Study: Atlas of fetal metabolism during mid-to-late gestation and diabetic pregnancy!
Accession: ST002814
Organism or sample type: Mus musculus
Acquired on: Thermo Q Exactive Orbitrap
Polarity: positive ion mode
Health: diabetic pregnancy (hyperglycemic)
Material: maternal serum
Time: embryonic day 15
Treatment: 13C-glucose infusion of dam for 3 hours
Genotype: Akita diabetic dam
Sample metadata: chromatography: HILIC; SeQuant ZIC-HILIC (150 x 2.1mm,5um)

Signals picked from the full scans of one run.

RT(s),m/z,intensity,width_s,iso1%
762,259.0745,2.4e4,19,-
762,228.1951,2.1e4,269,-
762,146.0807,1.8e4,256,-
762,213.1590,1.5e4,381,-
765,212.0120,4.1e4,56,-
765,223.0958,2.0e4,63,-
765,172.0963,1.5e4,256,-
765,379.0502,1.4e4,19,-
765,256.1741,9.9e3,222,-
768,243.1364,1.4e4,23,-
768,203.1829,1.3e4,223,-
768,100.1123,1.2e4,245,-
768,90.0916,1.0e4,249,-
772,244.1896,9.3e3,213,-
772,161.1280,8.4e3,146,-
772,115.0753,8.0e3,223,-
772,417.9553,6.3e3,30,-
775,189.1593,2.9e4,24,-
775,336.9136,1.6e4,13,-
775,190.0493,1.4e4,249,-
778,189.1239,5.5e4,20,-
778,189.1411,3.8e4,27,-
778,189.1213,1.9e4,20,-
778,244.9319,1.8e4,155,-
778,204.1224,1.2e4,242,-
778,262.9426,8.9e3,108,-
778,500.8879,8.5e3,51,-
778,416.0262,8.1e3,98,-
778,320.9263,8.0e3,72,-
778,171.0888,7.5e3,31,-
778,342.1685,6.5e3,209,-
778,113.0709,6.4e3,62,-
782,211.1159,1.5e5,24,9
782,189.0647,9.9e4,20,-
782,189.1626,9.8e4,20,-
782,144.1127,5.9e4,24,-
782,189.2055,4.2e4,27,-
782,391.9590,2.9e4,107,-
782,189.1457,2.1e4,24,-
782,309.0924,2.0e4,24,-
782,146.9799,1.9e4,279,-
782,189.1134,1.8e4,24,-
782,189.1479,1.3e4,31,-
782,277.1980,1.3e4,252,-
782,173.1360,9.0e3,222,-
782,183.1011,8.8e3,196,-
782,212.1637,8.3e3,196,-
782,186.1118,7.8e3,213,-
782,194.1381,7.8e3,209,-
782,218.1379,7.5e3,199,-
782,167.1062,7.4e3,206,-
782,148.0963,7.1e3,216,-
782,115.0946,6.8e3,206,-
782,134.0445,6.8e3,206,-
782,118.0518,5.9e3,52,-
785,190.1312,1.3e5,20,-
785,233.0977,3.7e4,24,-
785,400.2211,2.9e4,24,-
785,313.9820,2.8e4,135,-
785,212.0586,2.5e4,20,-
785,233.1235,2.1e4,20,-
785,172.1074,1.6e4,20,-
785,295.9718,1.2e4,66,-
785,227.0895,1.1e4,17,-
785,157.0967,8.5e3,213,-
785,200.2004,7.9e3,213,-
785,192.1668,7.9e3,199,-
785,331.0010,5.9e3,20,-
788,189.1052,7.9e4,24,-
788,189.1677,2.4e4,17,-
788,189.1536,2.1e4,17,-
788,199.1687,2.0e4,387,-
788,212.0807,1.3e4,219,-
788,402.8737,1.1e4,146,-
788,212.1358,9.8e3,70,-
788,395.9180,8.2e3,125,-
788,101.0711,8.2e3,203,-
788,224.1275,7.8e3,209,-
788,201.1116,7.3e3,199,-
788,146.1171,6.9e3,203,-
788,138.0546,6.9e3,108,-
788,177.0855,6.5e3,189,-
788,253.1790,6.2e3,203,-
792,318.9374,2.2e4,153,-
792,300.9274,1.1e4,62,-
792,324.8976,1.0e4,108,-
792,212.0731,9.7e3,73,-
792,380.8930,9.6e3,90,-
792,280.9340,9.2e3,66,-
792,399.8892,7.1e3,150,-
792,212.1110,7.1e3,189,-
792,397.9144,7.0e3,60,-
795,302.9157,1.0e4,72,-
795,390.9624,8.6e3,118,-
795,257.1678,8.4e3,213,-
795,216.1225,6.1e3,165,-
799,312.9855,7.4e3,108,-
799,150.0262,4.8e3,67,-
802,396.9144,2.7e4,153,-
802,175.0578,9.9e3,28,-
